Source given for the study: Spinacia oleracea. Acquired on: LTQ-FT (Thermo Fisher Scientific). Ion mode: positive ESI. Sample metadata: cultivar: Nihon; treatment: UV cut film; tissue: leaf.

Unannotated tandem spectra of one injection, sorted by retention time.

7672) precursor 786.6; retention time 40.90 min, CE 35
MZ  Int.
645.4  100
754.2  53
613.3  36
504.4  8
277.2  7
522.3  6

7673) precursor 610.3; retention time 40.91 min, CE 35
MZ  Int.
448.2  100
397.2  97
398.2  26
577.2  25
449.2  20
195.1  18
365.2  15
436.2  12
368.1  11
236.2  10
578.3  8
366.3  6

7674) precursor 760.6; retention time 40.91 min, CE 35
MZ  Int.
524.4  100
506.4  65
629.9  49
496.4  44
478.3  37
476.4  37
619.5  34
588.2  27
282.3  23
447.3  17
634.7  17
575.7  15
591.0  15
504.4  14
494.1  12
522.2  9
313.4  7
689.4  5

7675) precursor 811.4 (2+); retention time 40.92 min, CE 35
MZ  Int.
736.5  100
680.1  72
737.4  20
1164.4  19
722.6  18
1165.4  14
666.5  14
665.8  14
788.1  13
1221.5  11
1065.3  10
680.9  10
793.1  8
1222.5  7
1066.4  6
727.6  6
794.0  5
994.4  4

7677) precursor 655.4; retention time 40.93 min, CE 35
MZ  Int.
558.4  100
637.6  100
464.5  55
366.2  53
524.2  49
581.4  45
557.4  36
436.4  34
324.2  29
371.0  26
540.7  26
638.5  25
636.2  21
369.5  21
307.3  19
316.4  14
597.2  14
367.1  13

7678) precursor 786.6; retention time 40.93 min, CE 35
MZ  Int.
645.4  100
613.3  60
754.2  37
277.2  16
504.4  9
522.3  5

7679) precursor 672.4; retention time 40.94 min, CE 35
MZ  Int.
331.0  100
461.5  57
415.8  50
332.6  46
524.9  45
318.4  42
574.3  41
559.5  40
654.2  39
637.5  36
313.0  33
644.4  29
525.5  28
201.0  24
580.2  20
612.3  19
558.4  16
494.2  15

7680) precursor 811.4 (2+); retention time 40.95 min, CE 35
MZ  Int.
737.0  100
680.1  88
736.2  49
666.1  28
1164.4  23
722.6  20
788.1  19
1165.4  17
681.0  17
1221.5  13
1222.4  12
793.2  11
1066.4  9
1065.3  9
1166.4  7
727.7  6
788.9  6
666.9  6

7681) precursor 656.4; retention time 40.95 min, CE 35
MZ  Int.
463.2  100
237.1  63
474.2  58
467.0  49
329.3  49
323.2  44
607.8  42
637.4  40
444.4  36
595.2  31
427.2  29
624.1  28
385.2  26
626.3  25
620.2  25
271.1  21
638.7  21
505.8  17

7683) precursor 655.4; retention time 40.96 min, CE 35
MZ  Int.
540.4  100
623.3  83
611.6  37
482.5  36
636.6  33
531.4  29
443.4  29
639.8  19
581.4  17
637.4  17
507.9  12
410.2  11
431.6  10
465.2  6

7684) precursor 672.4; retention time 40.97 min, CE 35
MZ  Int.
558.2  100
331.2  92
574.1  82
616.3  61
313.2  57
492.5  44
559.4  36
427.1  36
655.1  35
453.3  22
363.3  18
610.2  16
335.1  16
275.1  14
569.6  9
636.7  7
412.1  7

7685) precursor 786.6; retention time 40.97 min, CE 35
MZ  Int.
645.4  100
754.2  49
613.3  38
277.4  8
504.3  5
522.5  4

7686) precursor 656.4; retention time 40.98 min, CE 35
MZ  Int.
596.2  100
638.0  99
310.8  73
412.3  71
502.3  66
610.2  46
624.2  30
613.1  26
387.3  13

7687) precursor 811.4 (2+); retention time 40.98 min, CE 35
MZ  Int.
736.6  100
680.0  61
666.1  26
737.6  21
1165.5  18
788.1  16
1164.4  14
723.0  9
1221.4  9
681.0  9
1222.5  8
793.1  8
727.7  7
1065.4  7
722.4  7
1066.4  6
788.9  5
308.2  4

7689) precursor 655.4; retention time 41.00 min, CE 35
MZ  Int.
637.0  100
623.6  39
540.4  33
637.7  31
623.0  25
298.1  23
467.1  20
413.4  18
496.2  14
389.9  13
443.2  12
283.8  9
327.2  9
579.1  7
523.5  7
266.4  7

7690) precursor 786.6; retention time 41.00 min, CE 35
MZ  Int.
645.3  100
754.3  55
613.4  47
504.3  12
277.1  6

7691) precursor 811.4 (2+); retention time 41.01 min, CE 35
MZ  Int.
736.6  100
680.5  48
679.8  37
666.0  23
1164.5  22
737.4  21
722.7  21
788.0  20
1165.5  17
1065.5  9
1221.5  8
1066.4  7
793.1  7
1222.5  7
727.7  6
666.9  6
1166.5  5
789.0  5

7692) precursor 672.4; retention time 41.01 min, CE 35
MZ  Int.
313.3  100
331.2  48
654.4  41
317.2  40
658.1  36
559.2  36
560.1  31
491.9  26
455.4  23
574.4  20
591.9  16
314.0  14
615.1  9
207.2  9
243.3  8
558.6  8

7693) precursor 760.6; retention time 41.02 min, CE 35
MZ  Int.
619.3  100
476.5  97
522.4  84
524.4  56
618.2  38
400.4  34
732.0  32
610.4  31
313.7  26
330.7  24
478.4  23
504.7  20
742.7  14
631.2  13
385.0  13
729.4  12
533.4  11
598.2  10

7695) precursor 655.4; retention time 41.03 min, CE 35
MZ  Int.
637.7  100
636.3  52
369.4  49
410.3  41
623.3  36
531.4  26
363.3  25
299.3  25
449.4  24
448.6  21
380.7  17
247.5  15
443.3  9

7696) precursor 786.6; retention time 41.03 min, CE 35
MZ  Int.
645.3  100
754.2  54
613.4  51
504.3  11
277.1  7

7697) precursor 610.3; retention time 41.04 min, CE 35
MZ  Int.
397.2  100
448.2  98
398.3  28
577.2  24
449.3  24
195.1  18
436.0  16
365.3  14
368.2  11
578.2  11
236.2  11
366.3  5

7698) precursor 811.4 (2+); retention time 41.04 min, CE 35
MZ  Int.
736.5  100
680.0  74
666.0  26
737.4  23
1164.4  23
1165.5  15
680.9  15
1221.6  13
723.0  12
788.5  11
722.3  10
787.8  9
1065.4  8
1222.5  8
793.1  8
727.7  6
1066.4  6
794.0  5

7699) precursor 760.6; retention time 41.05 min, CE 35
MZ  Int.
619.4  100
524.3  88
478.5  70
476.4  63
614.3  57
506.5  53
494.4  51
575.5  46
307.4  43
505.9  40
688.4  35
577.6  26
520.5  26
542.3  25
301.5  21
504.6  20
446.4  16
709.4  16

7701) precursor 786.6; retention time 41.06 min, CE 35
MZ  Int.
645.3  100
613.3  49
754.3  46
504.3  11
277.1  9

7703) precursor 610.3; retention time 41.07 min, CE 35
MZ  Int.
397.2  100
448.2  99
449.2  28
398.2  28
577.2  20
195.1  18
365.2  17
436.2  12
368.2  12
578.2  10
236.2  10
366.3  5

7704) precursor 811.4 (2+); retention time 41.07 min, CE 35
MZ  Int.
736.6  100
680.0  70
737.3  22
1164.5  19
722.7  18
1165.4  17
666.4  17
680.9  16
788.6  11
1221.4  10
1222.4  9
1065.3  9
665.8  9
787.9  9
1066.4  8
793.1  8
1166.5  6
794.0  6

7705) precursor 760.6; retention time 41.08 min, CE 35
MZ  Int.
575.7  100
476.3  85
478.4  77
577.5  58
618.5  55
524.3  52
634.9  49
504.4  47
506.3  44
559.4  31
644.1  29
288.1  29
619.7  25
505.1  25
360.3  24
617.6  18
616.2  17
351.4  16

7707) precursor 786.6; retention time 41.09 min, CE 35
MZ  Int.
645.4  100
613.3  49
754.2  47
277.2  14
644.7  14
504.4  13
522.3  5

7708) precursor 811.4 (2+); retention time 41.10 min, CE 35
MZ  Int.
737.1  100
736.2  73
680.5  65
679.7  57
666.0  37
1164.5  31
722.6  30
788.1  21
1165.5  21
1221.4  15
1222.5  13
1065.3  13
793.2  12
728.0  10
994.3  9
666.9  8
788.9  7
1066.3  7

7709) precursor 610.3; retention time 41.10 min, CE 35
MZ  Int.
448.2  100
397.2  95
449.3  24
398.2  23
577.2  20
195.1  19
436.1  13
365.2  13
368.1  11
236.1  11
578.2  8
366.2  4

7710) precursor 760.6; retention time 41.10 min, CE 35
MZ  Int.
524.3  100
476.3  73
494.3  43
504.5  22
506.3  19
313.2  18
503.9  17
743.0  11
575.5  11
445.4  9
457.0  9
619.1  9
549.7  8
742.2  8
371.0  7
619.8  7
415.1  6
662.5  6

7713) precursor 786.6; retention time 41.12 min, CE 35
MZ  Int.
645.3  100
613.2  60
754.2  47
504.4  11
277.2  8
736.3  4
522.5  4

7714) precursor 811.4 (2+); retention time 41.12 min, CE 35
MZ  Int.
737.0  100
680.4  77
736.3  73
679.7  54
666.0  36
722.7  36
1165.5  29
1164.5  27
788.1  26
1222.5  16
1065.4  14
1221.4  14
793.5  11
1066.4  11
727.6  9
1166.5  8
666.8  6
1223.5  6

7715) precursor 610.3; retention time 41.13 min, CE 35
MZ  Int.
448.2  100
397.2  94
398.2  24
577.1  23
449.2  21
195.1  19
365.2  13
436.1  13
368.1  12
236.2  9
578.2  8
366.2  5

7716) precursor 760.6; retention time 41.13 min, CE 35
MZ  Int.
506.5  100
476.5  63
524.3  59
504.5  55
478.2  54
577.4  50
601.4  44
619.2  37
724.7  33
450.3  27
496.2  24
453.3  20
707.5  20
705.4  16
445.6  15
685.9  14
474.0  13
299.9  12

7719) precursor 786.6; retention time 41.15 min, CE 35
MZ  Int.
645.4  100
613.2  63
754.2  46
504.3  11
522.1  5

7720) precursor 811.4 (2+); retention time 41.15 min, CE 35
MZ  Int.
680.0  100
737.0  93
736.2  67
1164.4  34
666.0  27
722.6  26
1165.4  21
788.5  15
1222.5  14
1221.5  14
680.9  14
1065.4  13
787.8  12
727.9  12
994.4  9
666.9  8
1066.4  8
793.5  7

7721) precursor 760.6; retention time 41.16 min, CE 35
MZ  Int.
476.4  100
619.3  65
496.1  40
524.1  22
618.6  18
352.2  16
504.4  15
417.2  11
478.4  7
577.6  6
457.3  5
742.2  4

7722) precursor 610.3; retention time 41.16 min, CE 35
MZ  Int.
448.2  100
397.2  99
398.2  25
577.2  24
449.2  23
195.1  19
365.2  15
436.2  13
368.1  11
578.3  10
236.1  9
366.3  5
224.2  4

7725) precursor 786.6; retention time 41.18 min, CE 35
MZ  Int.
645.3  100
613.3  43
754.3  27
522.3  11
504.5  10
277.2  7

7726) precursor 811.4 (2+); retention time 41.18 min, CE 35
MZ  Int.
736.8  100
680.2  56
666.2  22
722.7  17
1165.5  16
681.0  15
788.2  14
1164.5  9
793.5  9
1222.5  8
1065.5  7
1066.5  7
1166.5  7
1221.5  6
788.9  5
737.8  4
723.4  4

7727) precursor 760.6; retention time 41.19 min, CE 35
MZ  Int.
476.1  100
524.3  97
619.4  58
283.2  47
506.5  41
741.8  34
496.2  29
478.6  29
504.5  28
575.4  22
644.6  19
626.4  16
653.2  14
520.8  10
705.2  10
318.0  9
737.3  9
517.7  7

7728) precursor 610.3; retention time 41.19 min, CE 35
MZ  Int.
448.2  100
397.2  94
398.3  24
577.2  23
449.2  23
195.1  17
365.2  14
436.1  12
368.2  10
236.1  9
578.2  8
366.2  5

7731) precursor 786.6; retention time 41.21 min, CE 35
MZ  Int.
645.2  100
754.2  66
613.3  37
504.4  14
522.2  8
277.2  7

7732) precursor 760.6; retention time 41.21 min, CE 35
MZ  Int.
524.5  100
577.4  62
476.3  52
619.0  33
504.6  33
498.5  27
741.3  20
506.3  17
383.4  15
496.4  14
538.1  13
307.1  13
681.9  13
325.2  12
494.4  12
619.7  12
478.5  11
521.8  10

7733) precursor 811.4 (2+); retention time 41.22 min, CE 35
MZ  Int.
736.9  100
680.1  88
736.3  46
666.1  27
722.7  25
1165.4  24
788.1  22
1164.5  18
1222.5  16
680.9  14
1066.4  10
1221.5  9
1065.3  9
1166.6  7
793.1  7
789.0  5
666.9  5
727.7  5

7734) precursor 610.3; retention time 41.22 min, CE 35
MZ  Int.
448.2  100
397.2  99
577.2  23
398.2  22
449.2  21
195.1  18
368.1  13
365.2  13
436.2  11
236.1  9
578.2  9
366.3  5

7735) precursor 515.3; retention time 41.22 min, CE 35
MZ  Int.
353.3  100
472.8  59
485.8  57
437.4  54
303.3  49
330.3  46
444.4  36
233.4  31
479.3  28
368.2  28
425.3  23

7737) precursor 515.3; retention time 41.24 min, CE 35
MZ  Int.
458.0  100
498.3  97
335.1  65
367.9  61
398.2  55
340.4  52
461.0  48
180.1  44
479.4  42
243.1  42
472.4  34
161.1  31
474.2  30
497.4  17
272.3  15

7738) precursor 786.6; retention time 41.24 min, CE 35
MZ  Int.
645.3  100
613.4  44
754.3  42
504.3  16
277.3  6

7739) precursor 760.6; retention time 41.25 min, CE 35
MZ  Int.
524.4  100
496.4  66
476.3  66
504.1  53
478.2  47
728.2  39
293.1  37
618.9  32
499.6  32
421.8  31
609.1  30
506.3  28
280.5  24
619.8  21
547.4  20
577.5  19
561.6  13
533.2  11

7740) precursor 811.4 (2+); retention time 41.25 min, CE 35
MZ  Int.
736.6  100
680.1  69
737.4  21
666.5  20
1165.4  18
1164.4  18
723.1  16
788.1  16
680.8  13
665.7  12
793.5  9
1065.4  9
1221.5  9
1222.4  9
722.3  8
727.6  7
1066.5  6
789.0  6

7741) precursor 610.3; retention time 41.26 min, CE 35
MZ  Int.
448.2  100
397.2  99
398.2  23
577.2  23
449.2  21
195.1  16
436.1  14
368.1  12
365.2  12
236.1  9
578.3  7
366.3  6

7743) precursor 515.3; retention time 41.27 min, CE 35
MZ  Int.
497.4  100
479.2  69
424.8  35
368.0  22
482.1  22
437.5  21
486.2  20
369.5  17
455.1  10
295.2  10
423.2  9

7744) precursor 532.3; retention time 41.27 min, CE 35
MZ  Int.
423.3  100
353.3  97
497.2  52
335.2  39
405.2  37
476.5  26
313.3  25
278.3  22
447.4  21
505.4  20
387.2  17
458.1  14
219.1  13
419.2  12
261.2  11
273.4  11
339.1  11
470.3  11

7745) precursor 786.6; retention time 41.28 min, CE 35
MZ  Int.
645.3  100
754.3  65
613.3  58
522.4  10
504.5  9
277.3  4

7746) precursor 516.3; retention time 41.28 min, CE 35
MZ  Int.
468.6  100
412.3  93
480.1  83
332.6  78
470.3  47
358.3  44
372.5  41
419.4  31
390.1  29
276.3  27
456.0  25
486.9  25

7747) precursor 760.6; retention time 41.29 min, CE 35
MZ  Int.
476.2  100
524.4  41
504.4  20
496.4  19
619.2  14
478.3  14
459.2  14
728.1  14
506.6  12
526.3  12
575.4  12
372.3  11
445.5  10
340.7  8
587.5  8
604.6  7
447.7  5
455.1  5

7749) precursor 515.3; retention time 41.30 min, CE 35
MZ  Int.
497.4  100
353.1  38
243.3  38
423.1  35
368.2  35
479.4  33
386.5  25
472.3  22
473.3  20
437.2  17
445.5  14
455.3  12

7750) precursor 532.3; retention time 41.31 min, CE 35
MZ  Int.
446.8  100
501.4  53
273.1  46
353.2  45
369.4  31
515.0  29
359.3  25
387.4  21
432.2  19
209.2  19
459.6  19
505.2  16
401.4  13
503.9  11

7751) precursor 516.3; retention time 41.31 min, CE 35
MZ  Int.
444.6  100
462.3  94
218.2  81
351.1  49
480.0  43
501.3  39
376.3  37
354.3  35
455.1  31
471.5  27
244.4  22

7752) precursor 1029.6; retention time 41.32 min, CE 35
MZ  Int.
608.8  100

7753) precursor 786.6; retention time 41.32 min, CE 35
MZ  Int.
645.3  100
613.4  60
754.2  39
504.3  24
522.2  18
277.3  8

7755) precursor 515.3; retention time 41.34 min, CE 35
MZ  Int.
497.4  100
430.4  45
443.6  38
471.8  37
240.1  33
353.3  29
455.3  21
345.4  20
469.1  20
334.2  18
373.6  16

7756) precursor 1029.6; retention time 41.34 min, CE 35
MZ  Int.
518.4  100
707.4  48

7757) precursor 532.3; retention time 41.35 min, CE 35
MZ  Int.
405.2  100
447.2  39
497.2  31
387.2  29
486.1  23
423.2  20
505.2  19
291.2  15
249.1  13
243.2  12
351.5  12
369.4  11
364.1  11
472.2  11
298.3  11
223.6  10
443.2  10
460.6  9

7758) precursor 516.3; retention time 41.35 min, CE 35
MZ  Int.
498.3  100
458.3  66
497.4  59
396.2  25
499.2  20
486.6  12

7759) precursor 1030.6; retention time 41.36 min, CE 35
MZ  Int.
447.7  100

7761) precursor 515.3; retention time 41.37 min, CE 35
MZ  Int.
443.7  100
448.7  53
417.4  40
386.4  38
455.2  35
433.1  27
487.4  27
497.4  24
437.4  22
313.0  17

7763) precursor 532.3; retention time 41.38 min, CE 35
MZ  Int.
353.4  100
387.3  93
497.4  83
405.2  77
447.3  67
352.7  58
422.7  54
459.4  54
496.7  47
423.5  43
343.5  32
345.1  30
461.5  24
291.3  23
401.5  23
261.1  22
213.3  21
502.3  19

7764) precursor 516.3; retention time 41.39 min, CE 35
MZ  Int.
498.4  100
346.2  73
417.2  70
379.8  63
284.1  42
232.4  24
187.2  22

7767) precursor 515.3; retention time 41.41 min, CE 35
MZ  Int.
497.4  100
466.5  60
470.7  44
276.3  43
483.3  32
171.1  31
339.3  25
151.9  22
479.3  14
327.2  11

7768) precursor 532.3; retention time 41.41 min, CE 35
MZ  Int.
405.1  100
423.1  87
497.1  66
387.3  44
369.2  33
321.4  12
353.2  12
327.3  9
333.5  9
295.1  8
297.4  8
285.2  8
345.4  8
291.4  8
351.3  7
515.2  6
373.4  6
441.0  5
